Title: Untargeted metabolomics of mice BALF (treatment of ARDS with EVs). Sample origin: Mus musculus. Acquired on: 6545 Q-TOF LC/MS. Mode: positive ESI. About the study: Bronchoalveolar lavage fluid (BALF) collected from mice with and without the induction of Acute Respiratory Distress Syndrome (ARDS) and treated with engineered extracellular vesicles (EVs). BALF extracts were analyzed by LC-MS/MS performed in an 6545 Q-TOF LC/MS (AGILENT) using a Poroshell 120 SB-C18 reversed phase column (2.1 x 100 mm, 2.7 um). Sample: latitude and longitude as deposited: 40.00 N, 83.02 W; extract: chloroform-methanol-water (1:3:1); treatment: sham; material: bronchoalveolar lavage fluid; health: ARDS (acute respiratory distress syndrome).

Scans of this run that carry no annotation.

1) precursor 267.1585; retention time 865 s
"101.010","100"
"152.056","98"
"171.090","92"
"127.061","74"
"55.052","53"
"136.930","52"
"165.130","52"
"231.090","42"
"215.122","35"
"87.044","35"
"197.903","35"
"57.071","26"
"217.999","21"
"87.060","5"
"231.133","5"
"127.109","5"
"152.110","3"

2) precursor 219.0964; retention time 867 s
"219.095","100"
"135.081","43"
"119.087","29"
"152.056","22"
"98.973","15"
"107.084","13"
"186.999","6"
"210.751","4"
"217.072","3"
"170.030","3"
"119.126","2"
"164.953","2"
"107.105","1"
"98.998","1"
"189.840","1"
"135.138","1"
"188.073","1"

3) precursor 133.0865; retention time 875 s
"68.982","100"
"101.010","11"
"56.942","11"
"58.040","6"
"69.982","5"
"57.017","4"
"73.004","3"
"100.931","3"
"71.051","3"
"69.011","2"
"86.953","2"

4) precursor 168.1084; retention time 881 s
"124.080","100"
"102.068","96"
"168.107","57"
"73.028","45"
"146.095","38"
"71.051","34"
"80.055","7"
"58.040","6"
"89.056","3"
"124.130","2"
"102.103","2"
"102.117","2"
"80.033","1"
"72.080","1"
"73.060","1"

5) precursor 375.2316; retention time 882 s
"243.153","100"
"375.231","67"
"287.179","48"
"331.204","32"
"345.874","27"
"221.140","26"
"199.126","26"
"235.822","22"
"265.170","21"
"177.109","21"
"298.186","17"
"321.198","17"
"353.211","17"
"287.685","17"
"331.703","16"
"266.275","16"
"168.106","13"
"257.815","11"
"256.006","10"
"309.189","9"
"266.235","8"
"161.117","8"

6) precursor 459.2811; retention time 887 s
"459.283","100"
"89.060","35"
"168.109","30"
"221.142","29"
"133.087","29"
"155.100","29"
"102.067","26"
"236.147","25"
"146.094","23"
"397.243","23"
"265.167","22"
"177.113","19"
"379.836","18"
"243.150","17"
"428.271","16"
"353.224","16"
"441.879","15"
"362.222","13"
"432.687","13"
"415.259","13"
"375.427","12"
"190.121","12"

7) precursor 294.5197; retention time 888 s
"235.814","100"
"146.094","57"
"265.166","50"
"73.065","40"
"239.129","29"
"278.212","25"
"236.126","24"
"133.086","21"
"73.026","20"
"199.121","16"
"177.114","13"
"188.126","9"
"73.082","9"
"259.151","7"
"105.069","5"
"292.734","5"
"125.025","4"
"199.145","4"

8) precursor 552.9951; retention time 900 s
"309.194","100"
"551.273","88"
"221.137","74"
"551.411","72"
"551.315","68"
"551.344","60"
"177.110","54"
"133.087","43"
"538.318","41"
"504.806","41"
"545.596","39"
"379.464","39"
"477.281","38"
"439.900","38"
"531.120","38"
"342.709","38"

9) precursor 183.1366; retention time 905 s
"183.137","100"
"164.960","16"
"98.866","3"
"71.088","3"
"165.008","1"

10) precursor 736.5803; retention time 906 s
"736.581","100"
"730.411","4"
"661.647","4"
"617.388","4"
"733.367","4"
"725.063","3"
"233.045","3"
"713.451","3"
"725.887","3"
"325.196","2"
"729.698","2"
"535.055","2"
"671.659","2"
"441.868","2"
"676.372","2"
"666.436","2"
"89.058","2"
"719.904","2"
"419.252","2"
"696.483","2"
"249.186","2"

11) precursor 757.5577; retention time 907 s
"757.555","100"
"751.692","5"
"754.586","5"
"752.792","5"
"742.576","5"
"718.617","5"
"749.602","5"
"513.546","5"
"683.902","4"
"709.657","4"
"648.158","4"
"558.989","4"
"755.176","3"
"573.354","3"
"601.857","3"
"309.195","3"
"124.077","2"
"648.401","2"
"230.251","2"
"232.125","2"
"736.190","2"
"745.554","1"

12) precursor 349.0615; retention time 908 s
"349.063","100"
"277.039","5"
"327.165","1"
"260.723","1"
"213.136","1"

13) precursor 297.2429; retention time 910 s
"279.234","100"
"167.070","95"
"181.159","90"
"157.107","72"
"261.219","71"
"265.085","53"
"278.947","42"
"191.179","40"
"237.217","40"
"135.114","38"
"291.719","29"
"106.937","12"
"281.012","11"
"181.185","9"
"167.140","6"
"167.095","5"

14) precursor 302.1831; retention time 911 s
"302.183","100"
"284.033","2"
"243.196","2"
"269.961","1"
"267.227","1"
"285.201","1"

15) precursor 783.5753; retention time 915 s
"783.579","100"
"525.297","6"
"753.534","6"
"762.179","5"
"765.772","5"
"747.078","5"
"184.070","5"
"121.921","4"
"679.613","4"
"781.855","4"
"770.940","4"

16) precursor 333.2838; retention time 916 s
"333.285","100"
"192.183","61"
"191.181","28"
"298.246","27"
"253.216","7"
"301.197","7"
"80.072","7"
"136.118","6"
"299.247","5"
"316.255","5"
"254.217","5"
"314.278","4"
"200.044","4"
"153.150","4"
"312.932","3"
"301.131","3"
"135.112","2"
"232.828","2"
"154.123","2"
"300.950","2"
"315.247","1"
"203.202","1"

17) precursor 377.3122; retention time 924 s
"377.312","100"
"151.097","20"
"342.275","9"
"152.103","8"
"60.079","6"
"192.181","4"
"210.192","4"
"247.004","3"
"230.147","3"
"346.710","2"
"294.242","2"
"341.271","2"
"195.125","2"
"136.118","2"
"360.901","2"
"191.179","2"
"344.940","2"
"253.225","1"
"297.236","1"
"96.086","1"
"298.243","1"
"345.159","1"

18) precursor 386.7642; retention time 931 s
"386.764","100"
"295.199","4"
"192.143","3"
"354.926","2"
"370.752","1"
"377.095","1"
"368.322","1"
"253.181","1"
"383.724","1"
"348.812","1"
"322.865","1"
"355.146","1"

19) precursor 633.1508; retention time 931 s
"633.150","100"
"627.588","7"
"577.756","2"
"504.936","2"
"615.222","1"
"398.067","1"
"235.058","1"
"327.205","1"
"429.122","1"
"382.730","1"
"365.132","1"
"326.773","1"

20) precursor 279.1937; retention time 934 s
"149.025","100"
"279.194","41"
"57.068","37"
"218.967","19"
"233.208","16"
"218.993","14"
"189.046","12"
"79.053","12"
"229.156","12"
"261.144","11"
"158.096","11"
"150.064","11"
"99.077","7"

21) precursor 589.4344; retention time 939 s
"589.429","100"
"311.239","8"
"558.653","5"
"457.196","4"
"547.156","3"
"586.644","3"
"303.155","3"
"400.277","3"
"310.244","3"
"322.070","2"
"275.127","2"
"323.251","2"
"278.188","2"
"373.209","1"
"335.119","1"
"557.268","1"
"521.079","1"
"475.463","1"
"528.246","1"
"547.668","1"
"543.341","1"
"585.993","1"

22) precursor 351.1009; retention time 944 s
"64.009","100"
"237.150","79"
"87.046","53"
"308.989","46"
"319.085","42"
"333.205","39"
"325.685","37"
"261.037","34"
"301.861","32"
"333.256","31"
"185.902","29"
"334.273","27"
"215.091","18"
"114.090","17"
"237.179","16"
"55.054","15"
"140.998","14"
"311.129","14"
"127.090","12"
"319.150","10"
"349.208","9"
"287.113","9"

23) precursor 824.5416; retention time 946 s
"756.552","100"
"697.482","26"
"757.553","21"
"573.490","21"
"146.983","15"
"698.482","11"
"71.085","10"
"89.057","7"
"73.064","7"
"198.118","7"
"478.326","7"
"86.095","6"
"504.345","6"
"525.451","5"
"774.218","5"
"193.047","5"
"222.802","5"
"551.507","5"
"546.286","5"
"792.193","4"
"510.287","4"
"280.066","4"

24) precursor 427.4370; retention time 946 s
"427.436","100"
"395.408","19"
"339.349","8"
"368.210","7"
"411.763","4"
"134.089","3"
"379.006","2"
"411.303","2"
"382.228","2"
"203.042","2"
"396.254","2"
"411.254","2"
"409.019","2"
"357.391","2"
"347.184","1"
"363.109","1"
"368.386","1"
"204.844","1"
"396.445","1"
"382.259","1"
"396.408","1"
"396.053","1"

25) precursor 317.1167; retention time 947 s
"137.135","100"
"298.311","85"
"281.264","76"
"300.201","58"
"270.246","51"
"119.004","39"
"272.204","37"
"114.096","32"
"317.121","30"
"211.958","30"
"298.341","17"

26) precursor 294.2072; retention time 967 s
"294.204","100"
"112.036","17"
"198.019","10"
"255.967","6"
"245.072","1"
"198.043","1"
"250.204","1"

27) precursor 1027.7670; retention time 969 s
"756.553","100"
"697.483","19"
"573.489","12"
"757.552","10"
"146.982","7"
"991.827","4"
"478.334","3"
"500.309","2"
"85.100","2"
"698.479","2"
"95.087","2"
"551.503","2"
"965.169","2"
"71.083","2"
"727.532","1"
"657.200","1"
"697.963","1"
"783.448","1"
"697.008","1"
"756.835","1"
"945.505","1"
"477.257","1"

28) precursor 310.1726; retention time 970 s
"310.175","100"
"237.150","41"
"181.087","12"
"147.062","3"
"255.988","2"
"278.232","2"

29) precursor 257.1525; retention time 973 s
"257.156","100"
"143.084","94"
"109.103","74"
"148.084","74"
"229.197","65"
"70.064","43"
"193.108","28"
"192.937","28"
"206.984","26"
"195.917","21"
"95.084","9"
"109.144","6"
"109.133","6"
"148.138","5"

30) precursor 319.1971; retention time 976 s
"319.195","100"
"257.001","11"
"287.007","10"
"81.003","4"
"71.050","4"
"254.888","4"
"86.957","3"
"139.110","3"
"165.124","3"
"288.003","3"
"84.961","2"
"237.131","2"
"257.992","2"
"137.060","2"
"317.182","2"
"287.875","2"
"241.012","1"
"226.983","1"
"137.072","1"
"301.252","1"
"147.116","1"
"153.020","1"

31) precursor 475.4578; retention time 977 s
"475.461","100"
"107.048","57"
"149.060","45"
"57.071","43"
"167.073","16"
"145.106","13"
"347.180","13"
"163.120","11"
"121.064","11"
"80.054","9"
"417.244","8"
"193.054","6"
"439.228","6"
"336.305","5"
"395.011","5"
"85.100","5"
"69.068","5"
"437.191","4"
"323.164","4"
"124.993","4"
"58.042","4"
"133.090","3"

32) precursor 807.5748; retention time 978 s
"184.074","100"
"185.077","23"
"807.576","16"
"71.072","5"
"146.982","5"
"86.096","3"
"87.041","3"
"581.117","3"
"624.492","3"
"60.046","3"
"178.115","2"
"355.371","2"
"479.307","2"
"188.104","2"
"124.999","2"
"355.181","2"
"622.162","2"
"575.497","1"
"420.251","1"
"748.489","1"
"749.507","1"
"713.448","1"

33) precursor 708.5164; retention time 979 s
"184.073","100"
"607.391","73"
"663.458","66"
"89.059","56"
"551.330","43"
"166.094","26"
"146.981","23"
"102.067","22"
"280.150","19"
"495.267","18"
"103.070","17"
"67.012","14"
"510.163","14"
"618.379","13"
"87.101","11"
"57.069","11"
"466.327","10"
"83.021","10"
"185.075","10"
"230.152","10"
"307.214","7"
"664.465","7"

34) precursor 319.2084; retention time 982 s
"242.216","100"
"287.097","99"
"166.090","78"
"287.287","45"
"286.997","32"
"287.073","24"

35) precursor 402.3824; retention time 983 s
"402.385","100"
"366.354","23"
"384.366","14"
"295.193","14"
"358.365","8"
"119.051","7"
"340.358","6"
"327.221","5"
"86.099","4"
"315.273","3"
"367.189","2"
"325.166","2"
"267.149","2"
"297.937","2"
"171.061","1"
"235.131","1"
"352.914","1"
"346.310","1"
"366.294","1"
"100.082","1"
"357.246","1"
"307.114","1"

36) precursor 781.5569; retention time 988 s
"781.557","100"
"568.213","4"
"734.573","3"
"756.558","2"
"757.548","2"
"737.245","2"
"778.412","2"
"146.984","1"
"765.842","1"
"779.344","1"
"426.222","1"
"735.573","1"
"722.469","1"
"777.564","1"
"471.410","1"
"384.363","1"
"754.529","1"

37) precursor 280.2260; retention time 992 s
"280.223","100"
"163.110","30"
"248.969","26"
"165.163","16"
"83.083","12"
"197.892","7"
"150.022","5"
"233.974","4"
"249.056","2"

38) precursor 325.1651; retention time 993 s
"325.163","100"
"55.053","19"
"288.880","14"
"113.026","14"
"82.947","14"
"260.933","11"
"228.909","9"
"277.964","4"
"260.964","3"
"82.972","1"

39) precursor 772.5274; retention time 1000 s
"772.525","100"
"713.646","5"
"508.276","3"
"520.128","3"
"740.825","2"
"756.880","2"
"589.447","1"
"758.624","1"
"762.945","1"
"184.068","1"
"356.757","1"
"586.683","1"
"524.711","1"

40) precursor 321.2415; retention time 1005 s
"321.238","100"
"258.993","41"
"99.060","33"
"302.992","33"
"242.952","33"
"303.247","25"
"95.051","24"
"288.997","22"
"165.122","17"
"259.999","10"
"197.193","10"
"217.109","7"
"133.988","3"

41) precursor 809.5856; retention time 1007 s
"809.585","100"
"702.539","4"
"780.553","3"
"708.936","3"
"790.559","3"
"756.560","3"
"146.980","3"
"792.487","3"
"313.301","2"
"750.572","2"
"801.100","2"
"782.556","2"
"385.093","1"
"184.077","1"
"725.752","1"
"800.660","1"
"805.555","1"

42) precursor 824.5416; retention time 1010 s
"756.553","100"
"697.479","48"
"146.983","35"
"86.096","18"
"573.481","16"
"757.557","12"
"551.510","5"
"698.487","5"
"184.074","5"
"478.324","4"
"756.631","4"
"574.496","3"
"673.922","3"
"645.485","3"
"757.168","3"
"102.098","3"
"588.223","2"
"754.541","2"
"123.117","2"
"162.959","2"
"751.735","2"
"556.255","2"

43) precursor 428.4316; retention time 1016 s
"412.770","100"
"396.413","71"
"378.997","39"
"413.263","36"
"381.799","28"
"298.302","26"
"340.350","23"
"396.118","19"
"60.081","12"
"57.072","11"
"341.341","11"
"397.330","9"
"396.476","9"
"411.415","8"
"419.760","7"
"341.732","6"
"114.081","6"
"316.086","5"
"361.330","5"
"361.944","5"
"415.081","4"
"58.062","4"

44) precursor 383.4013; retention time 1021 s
"205.120","100"
"71.084","48"
"289.002","42"
"305.211","40"
"163.107","40"
"334.049","39"
"191.142","33"
"293.183","30"
"287.003","24"
"257.998","24"
"239.005","22"
"57.067","19"
"335.040","17"
"328.192","15"
"175.109","10"
"299.289","10"
"189.166","10"
"323.157","9"
"241.032","5"
"239.035","3"
"327.142","3"
"181.119","2"

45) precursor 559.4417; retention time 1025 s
"559.440","100"
"256.266","14"
"257.270","12"
"102.067","8"
"228.201","8"
"101.073","8"
"302.211","5"
"145.100","5"
"478.339","5"
"476.317","5"
"482.899","3"
"339.345","3"
"67.015","3"
"523.286","3"
"528.275","2"
"86.098","2"
"423.054","2"
"480.333","2"
"57.068","2"
"102.088","1"
"303.216","1"
"479.351","1"

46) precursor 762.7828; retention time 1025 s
"184.074","100"
"425.449","40"
"185.078","11"
"186.078","4"
"86.095","3"
"426.449","3"
"479.333","2"
"693.105","2"
"89.055","2"
"612.745","1"

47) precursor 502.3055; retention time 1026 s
"485.291","100"
"133.100","10"
"337.197","8"
"351.182","4"
"486.291","4"
"361.275","4"
"494.126","3"
"157.102","3"
"189.115","3"
"485.731","3"
"336.193","3"
"123.082","3"
"391.968","2"
"478.731","2"
"171.103","2"
"485.794","2"
"197.122","1"
"486.545","1"
"69.070","1"
"485.686","1"
"354.199","1"
"487.323","1"

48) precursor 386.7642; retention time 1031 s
"295.196","100"
"86.096","11"
"296.198","9"
"293.180","7"
"163.019","6"
"80.947","5"
"193.193","4"
"132.083","4"
"85.101","4"
"181.026","3"
"294.182","3"
"224.111","3"
"184.074","3"
"211.085","3"
"99.116","3"
"84.079","2"
"125.000","2"
"279.216","2"
"58.995","2"
"281.262","2"
"173.128","2"
"221.152","1"

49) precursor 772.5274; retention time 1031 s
"772.523","100"
"207.793","6"
"108.080","5"
"763.060","3"
"755.543","3"
"643.447","2"
"756.544","2"
"767.049","1"
"751.494","1"
"714.459","1"
"581.822","1"
"108.100","1"
"757.547","1"
"767.974","1"
"738.502","1"
"453.239","1"
"207.860","1"
"207.845","1"
"753.775","1"

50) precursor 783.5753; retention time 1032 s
"184.074","100"
"783.574","20"
"185.075","10"
"146.982","10"
"86.096","9"
"600.512","7"
"724.495","4"
"578.530","4"
"125.001","3"
"186.074","3"
"148.985","2"
"71.084","2"
"184.124","2"
"599.498","2"
"98.061","1"
"73.027","1"
"87.097","1"
"577.522","1"

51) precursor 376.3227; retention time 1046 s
"376.318","100"
"280.221","23"
"198.940","17"
"136.989","10"
"225.041","8"
"326.879","6"
"312.166","6"
"212.986","6"
"356.295","5"
"279.219","2"
"281.950","1"
"307.960","1"
"65.016","1"
"199.018","1"

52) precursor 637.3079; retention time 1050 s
"581.244","100"
"637.307","34"
"525.185","21"
"57.069","10"
"393.087","9"
"582.252","6"
"469.122","6"
"337.026","5"
"89.061","4"
"297.237","3"
"518.318","3"
"118.919","3"
"575.250","2"
"603.531","2"
"582.406","2"
"399.261","2"
"355.239","1"
"189.164","1"
"464.891","1"
"501.127","1"
"479.328","1"
"371.173","1"

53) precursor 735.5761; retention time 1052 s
"184.074","100"
"185.077","13"
"735.572","10"
"184.140","3"
"105.110","1"
"184.160","1"

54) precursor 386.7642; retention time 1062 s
"295.195","100"
"86.097","21"
"296.199","18"
"293.182","7"
"71.073","6"
"294.178","6"
"109.033","5"
"296.237","4"
"166.064","3"
"162.949","3"
"111.116","3"
"239.237","2"
"323.223","2"
"136.999","2"
"110.105","2"
"282.272","2"
"221.126","2"
"275.019","2"
"308.252","2"
"360.100","2"
"319.296","2"
"323.244","1"

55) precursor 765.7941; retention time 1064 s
"369.385","100"
"397.417","72"
"478.332","12"
"637.930","10"
"184.073","8"
"86.096","8"
"186.220","6"
"370.381","6"
"502.331","5"
"57.071","4"
"479.331","4"
"509.303","4"
"637.419","4"
"625.517","3"
"476.313","3"
"490.292","3"
"491.300","3"
"398.419","3"
"551.506","3"
"181.027","3"
"239.238","3"
"478.295","3"

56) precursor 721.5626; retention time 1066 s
"184.075","100"
"185.077","12"
"721.558","10"
"125.001","4"
"478.326","2"
"325.271","2"
"184.123","2"
"369.395","2"
"598.139","1"
"597.474","1"
"424.918","1"
"551.474","1"
"87.098","1"

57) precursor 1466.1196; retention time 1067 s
"184.074","100"
"1466.120","96"
"734.569","47"
"732.554","45"
"733.554","7"
"104.107","5"
"204.089","4"
"86.096","4"
"760.571","3"
"1004.659","2"
"819.642","2"
"915.627","2"
"735.563","2"
"1326.917","2"
"917.622","2"
"748.572","1"
"746.561","1"
"735.115","1"
"733.244","1"
"757.703","1"
"185.071","1"

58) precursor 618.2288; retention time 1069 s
"618.230","100"
"57.068","41"
"184.074","38"
"289.158","32"
"133.084","24"
"568.856","24"
"516.341","21"
"503.322","18"
"95.084","17"
"340.296","16"
"207.066","15"
"477.325","14"
"478.405","14"
"73.063","13"
"108.082","13"
"81.071","13"
"282.190","10"
"595.843","10"
"87.982","8"
"98.103","7"
"545.066","5"
"352.077","5"

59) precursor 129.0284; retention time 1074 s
"129.031","100"
"100.933","18"
"97.003","13"
"84.961","13"
"85.016","8"
"109.024","8"
"67.934","2"
"79.013","2"
"96.936","1"
"56.942","1"
"97.029","1"

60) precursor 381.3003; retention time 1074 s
"381.299","100"
"69.072","21"
"159.065","21"
"95.085","19"
"210.966","18"
"372.857","16"
"58.073","14"
"239.237","12"
"333.040","10"
"136.930","10"
"225.080","9"
"264.270","9"
"303.041","9"
"257.003","9"
"261.039","8"
"86.097","7"
"368.009","7"
"191.184","6"
"281.180","5"
"321.212","4"
"296.194","4"
"209.049","3"
